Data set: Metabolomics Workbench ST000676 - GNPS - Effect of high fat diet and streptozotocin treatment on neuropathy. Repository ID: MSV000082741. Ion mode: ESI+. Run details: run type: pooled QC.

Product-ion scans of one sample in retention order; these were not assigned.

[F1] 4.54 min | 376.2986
{376.2975, 1.000}
{341.3051, 0.226}
{359.3181, 0.125}
{267.2675, 0.044}
{256.9573, 0.029}
{359.3444, 0.020}
{359.1917, 0.020}
{341.2075, 0.016}
{313.9443, 0.015}
{261.0419, 0.012}

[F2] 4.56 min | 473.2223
{417.1590, 1.000}
{473.2219, 0.546}
{361.0952, 0.105}
{147.0200, 0.094}
{305.0332, 0.043}
{165.0302, 0.039}
{229.0018, 0.035}

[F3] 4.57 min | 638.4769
{621.3097, 1.000}
{509.1849, 0.201}
{565.2473, 0.158}
{301.1407, 0.064}
{453.1221, 0.050}
{335.1769, 0.040}
{279.1129, 0.031}

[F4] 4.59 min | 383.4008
{301.1388, 1.000}
{383.3984, 0.905}
{338.3352, 0.074}
{309.3246, 0.042}

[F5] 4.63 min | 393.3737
{149.0220, 1.000}
{150.0267, 0.776}
{151.0277, 0.511}
{393.3711, 0.499}
{109.1016, 0.228}
{167.0336, 0.140}
{281.1668, 0.125}
{168.0357, 0.119}
{280.1642, 0.060}
{169.0381, 0.058}

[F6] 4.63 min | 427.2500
{427.2502, 1.000}
{179.0020, 0.179}
{247.0618, 0.106}
{164.9845, 0.102}
{410.4177, 0.064}
{410.3572, 0.058}
{261.0721, 0.029}
{329.1396, 0.028}
{345.1893, 0.019}
{409.3576, 0.017}

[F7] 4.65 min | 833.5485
{833.5417, 1.000}
{417.1598, 0.295}
{648.3177, 0.070}
{770.5029, 0.066}
{219.1746, 0.055}
{704.3707, 0.050}
{592.2552, 0.037}
{592.2813, 0.037}
{704.4060, 0.037}
{816.5143, 0.036}

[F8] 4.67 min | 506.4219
{506.4170, 1.000}
{88.1131, 0.445}
{377.0891, 0.236}
{433.1586, 0.167}
{489.2210, 0.143}
{386.2988, 0.091}
{321.0274, 0.083}
{147.0221, 0.060}
{489.2912, 0.054}
{489.2490, 0.041}

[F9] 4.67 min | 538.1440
{521.1160, 1.000}
{281.0503, 0.837}
{538.1494, 0.605}
{223.0631, 0.575}
{503.1101, 0.219}
{207.0294, 0.183}
{297.0830, 0.170}
{299.0609, 0.156}
{400.9787, 0.140}
{415.0351, 0.093}

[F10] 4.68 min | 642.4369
{625.4064, 1.000}
{642.4279, 0.939}
{625.3204, 0.904}
{505.3502, 0.773}
{385.2934, 0.446}
{487.3405, 0.265}
{239.2346, 0.140}
{569.2562, 0.102}
{512.1942, 0.089}
{119.0844, 0.082}

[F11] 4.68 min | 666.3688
{621.3090, 1.000}
{666.3658, 0.899}
{509.1840, 0.123}
{565.2457, 0.105}
{453.1196, 0.031}

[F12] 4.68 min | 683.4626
{623.3146, 1.000}
{683.4616, 0.249}
{622.3087, 0.189}
{511.1873, 0.159}
{567.2515, 0.157}
{510.1865, 0.112}
{566.2459, 0.048}

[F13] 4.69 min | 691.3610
{691.3623, 1.000}
{413.2659, 0.473}
{301.1367, 0.136}
{71.0616, 0.136}
{576.5259, 0.027}
{576.4899, 0.025}

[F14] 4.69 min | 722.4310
{722.4237, 1.000}
{621.3085, 0.845}
{102.1275, 0.323}
{509.1823, 0.055}
{565.2461, 0.053}

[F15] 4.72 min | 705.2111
{705.2106, 1.000}
{374.0956, 0.200}
{373.0987, 0.191}
{357.0674, 0.177}
{448.1169, 0.176}
{432.0849, 0.168}
{372.0997, 0.162}
{670.1700, 0.156}
{356.0698, 0.156}
{431.0847, 0.148}

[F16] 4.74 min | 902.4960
{902.4899, 1.000}
{717.4861, 0.123}
{603.5273, 0.062}
{207.9981, 0.036}
{695.4973, 0.031}
{717.6729, 0.026}
{815.4472, 0.022}
{601.5101, 0.010}
{621.2950, 0.010}
{885.5211, 0.010}

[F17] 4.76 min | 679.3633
{679.3617, 1.000}
{59.0633, 0.249}
{621.3096, 0.126}
{677.1980, 0.032}
{509.1847, 0.029}
{565.2463, 0.021}

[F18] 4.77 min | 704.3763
{373.0998, 1.000}
{357.0686, 0.933}
{431.0878, 0.902}
{447.1185, 0.898}
{371.1019, 0.768}
{355.0707, 0.754}
{669.1754, 0.550}
{356.0707, 0.477}
{372.1027, 0.468}
{445.1203, 0.417}

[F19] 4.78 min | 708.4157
{708.4124, 1.000}
{88.1130, 0.478}
{706.1576, 0.043}
{621.3087, 0.016}

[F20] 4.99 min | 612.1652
{612.1629, 1.000}
{281.0508, 0.716}
{355.0695, 0.686}
{371.1003, 0.366}
{297.0827, 0.313}
{223.0622, 0.168}
{595.1370, 0.166}
{266.9988, 0.107}
{299.0613, 0.098}
{207.0314, 0.071}

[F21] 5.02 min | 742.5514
{627.5356, 1.000}
{725.5224, 0.463}
{724.5688, 0.205}
{724.5373, 0.143}
{707.5485, 0.111}
{493.3893, 0.099}
{562.5348, 0.077}
{601.5222, 0.075}
{287.2333, 0.068}
{341.3085, 0.056}

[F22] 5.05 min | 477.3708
{59.0624, 1.000}
{445.3742, 0.383}
{417.1522, 0.337}
{460.2950, 0.273}
{335.1715, 0.233}
{279.1139, 0.182}
{361.0915, 0.115}
{399.3754, 0.097}
{361.1194, 0.092}
{460.2323, 0.078}

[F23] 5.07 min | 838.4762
{838.4796, 1.000}
{339.2865, 0.200}
{385.2733, 0.124}
{821.5366, 0.087}
{803.5180, 0.035}
{337.2745, 0.009}
{649.5275, 0.007}
{653.5529, 0.006}

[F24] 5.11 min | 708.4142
{708.4144, 1.000}
{88.1122, 0.122}
{262.2522, 0.052}
{528.5150, 0.026}
{546.5206, 0.011}
{530.5193, 0.009}
{280.2619, 0.006}

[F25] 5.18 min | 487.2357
{417.1594, 1.000}
{487.2348, 0.696}
{361.0984, 0.104}
{147.0182, 0.095}
{305.0349, 0.047}
{210.9914, 0.035}

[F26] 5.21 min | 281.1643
{151.0278, 1.000}
{150.0263, 0.844}
{149.0229, 0.536}
{281.1678, 0.254}
{207.0917, 0.150}
{206.0895, 0.066}
{122.0332, 0.041}
{205.0854, 0.037}
{123.0322, 0.036}
{121.0293, 0.034}

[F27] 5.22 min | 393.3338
{150.0253, 1.000}
{149.0235, 0.989}
{151.0285, 0.499}
{393.3364, 0.474}
{281.1675, 0.120}
{169.0370, 0.118}
{168.0339, 0.102}
{167.0305, 0.101}
{280.1606, 0.069}
{114.1366, 0.062}

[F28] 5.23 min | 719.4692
{719.4771, 1.000}
{702.4521, 0.771}
{184.0736, 0.535}
{219.1720, 0.494}
{604.5488, 0.473}
{604.5193, 0.240}
{301.1452, 0.192}
{702.5220, 0.189}
{441.2929, 0.170}
{185.0690, 0.136}

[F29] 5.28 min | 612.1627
{281.0513, 1.000}
{355.0705, 0.886}
{612.1638, 0.841}
{297.0824, 0.711}
{595.1378, 0.367}
{223.0633, 0.279}
{207.0318, 0.122}
{299.0615, 0.120}
{373.0815, 0.095}
{371.1039, 0.060}

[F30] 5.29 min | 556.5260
{556.5287, 1.000}
{283.2637, 0.199}
{371.2229, 0.061}
{539.4121, 0.030}
{539.3468, 0.030}
{133.0808, 0.026}
{503.4417, 0.020}
{221.1471, 0.015}
{59.0621, 0.012}
{159.0830, 0.011}
